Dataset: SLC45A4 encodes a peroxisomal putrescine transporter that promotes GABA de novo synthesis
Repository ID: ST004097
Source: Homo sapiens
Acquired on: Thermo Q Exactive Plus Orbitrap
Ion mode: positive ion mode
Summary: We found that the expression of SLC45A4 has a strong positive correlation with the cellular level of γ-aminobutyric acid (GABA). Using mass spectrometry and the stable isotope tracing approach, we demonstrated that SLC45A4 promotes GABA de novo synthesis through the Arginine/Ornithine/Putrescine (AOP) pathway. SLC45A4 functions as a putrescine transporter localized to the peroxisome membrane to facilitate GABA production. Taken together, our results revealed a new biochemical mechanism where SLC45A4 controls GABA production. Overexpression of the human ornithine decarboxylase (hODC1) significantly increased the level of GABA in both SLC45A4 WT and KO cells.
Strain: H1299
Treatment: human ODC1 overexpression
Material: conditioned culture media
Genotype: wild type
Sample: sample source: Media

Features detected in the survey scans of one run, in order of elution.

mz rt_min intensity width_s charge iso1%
534.357 1.24 6.1e4 3 - -
698.469 1.24 6.0e4 4 - -
390.358 1.24 5.3e4 3 - -
293.196 1.24 4.7e4 7 - -
420.332 1.24 6.1e4 3 - -
253.045 1.24 4.8e4 5 - -
312.165 1.24 4.7e4 6 - -
289.293 1.25 1.2e5 8 - -
312.363 1.25 8.5e4 5 - -
115.062 1.25 5.5e4 66 - -
470.333 1.25 4.8e4 2 - -
214.180 1.25 4.6e4 3 - -
284.331 1.25 1.2e5 5 - -
228.196 1.26 2.2e5 12 - -
540.891 1.26 7.1e4 11 - -
593.938 1.26 5.4e4 4 - -
553.914 1.27 1.8e5 19 - -
420.279 1.27 1.4e5 33 - -
557.916 1.27 7.7e4 13 - -
768.152 1.27 6.2e4 3 - -
400.255 1.27 4.3e4 4 - -
140.046 1.27 4.8e4 76 - -
101.060 1.28 5.1e4 4 - -
129.019 1.29 6.0e4 3 - -
257.179 1.29 5.1e4 5 - -
256.024 1.29 4.4e4 2 - -
619.882 1.30 1.5e5 19 - -
689.456 1.30 1.3e5 3 2 62
645.430 1.30 1.1e5 3 2 75
339.337 1.30 1.0e5 4 - -
751.125 1.30 8.2e4 4 - -
580.910 1.30 7.2e4 19 - -
478.860 1.30 6.6e4 18 - -
543.362 1.30 6.2e4 2 - -
595.914 1.30 5.7e4 25 - -
703.470 1.30 5.4e4 3 - -
242.284 1.30 4.5e4 1 - -
576.911 1.30 2.5e5 20 - -
595.935 1.30 2.2e5 12 - -
631.414 1.30 2.2e5 4 2 66
609.401 1.30 1.6e5 4 2 62
711.470 1.30 1.4e5 3 2 53
570.940 1.30 1.3e5 20 - -
755.496 1.30 1.0e5 3 - -
615.941 1.30 1.0e5 24 - -
667.443 1.30 9.5e4 5 2 78
550.915 1.30 8.3e4 13 - -
777.509 1.30 7.5e4 4 - -
565.376 1.30 7.4e4 3 - -
623.417 1.30 6.5e4 3 - -
760.585 1.30 6.4e4 4 - -
610.932 1.30 6.1e4 6 - -
574.913 1.30 5.5e4 20 - -
567.942 1.30 5.3e4 6 - -
769.510 1.30 4.7e4 1 - -
733.483 1.31 1.1e5 3 2 85
587.388 1.31 1.1e5 4 2 66
742.483 1.31 9.8e4 4 - -
324.202 1.31 5.5e4 3 - -
403.101 1.31 4.7e4 5 - -
763.493 1.32 2.3e5 4 2 64
755.997 1.32 8.2e4 3 - -
258.279 1.32 6.9e4 4 - -
209.173 1.32 5.3e4 6 - -
785.506 1.33 1.8e5 5 2 64
807.519 1.33 1.1e5 4 2 82
244.264 1.33 1.0e5 5 - -
300.290 1.33 8.8e4 5 - -
214.253 1.33 8.3e4 6 - -
304.286 1.33 7.7e4 5 - -
703.575 1.33 6.1e4 3 - -
799.522 1.33 6.1e4 3 2 89
778.011 1.33 5.3e4 3 - -
297.217 1.33 1.0e5 9 - -
413.250 1.33 6.3e4 3 - -
200.237 1.33 5.7e4 3 - -
344.212 1.33 5.7e4 2 - -
636.417 1.33 5.6e4 4 - -
264.144 1.33 5.2e4 10 - -
192.123 1.33 5.1e4 4 - -
155.118 1.33 4.8e4 20 - -
272.259 1.34 2.5e5 5 - -
738.950 1.34 9.7e4 4 2 60
548.365 1.34 8.4e4 6 - -
829.531 1.34 8.1e4 5 2 81
369.224 1.34 7.6e4 8 - -
460.312 1.34 7.4e4 4 - -
328.212 1.34 7.1e4 4 - -
717.438 1.34 6.0e4 3 - -
282.191 1.34 5.3e4 9 - -
695.426 1.34 1.1e5 4 - -
205.147 1.34 9.5e4 4 - -
416.249 1.34 9.2e4 21 - -
544.340 1.34 8.1e4 3 - -
541.334 1.34 7.8e4 4 - -
237.144 1.34 7.3e4 45 - -
519.321 1.34 6.7e4 4 - -
498.310 1.34 6.6e4 3 - -
504.340 1.34 6.4e4 3 - -
437.291 1.34 6.3e4 4 - -
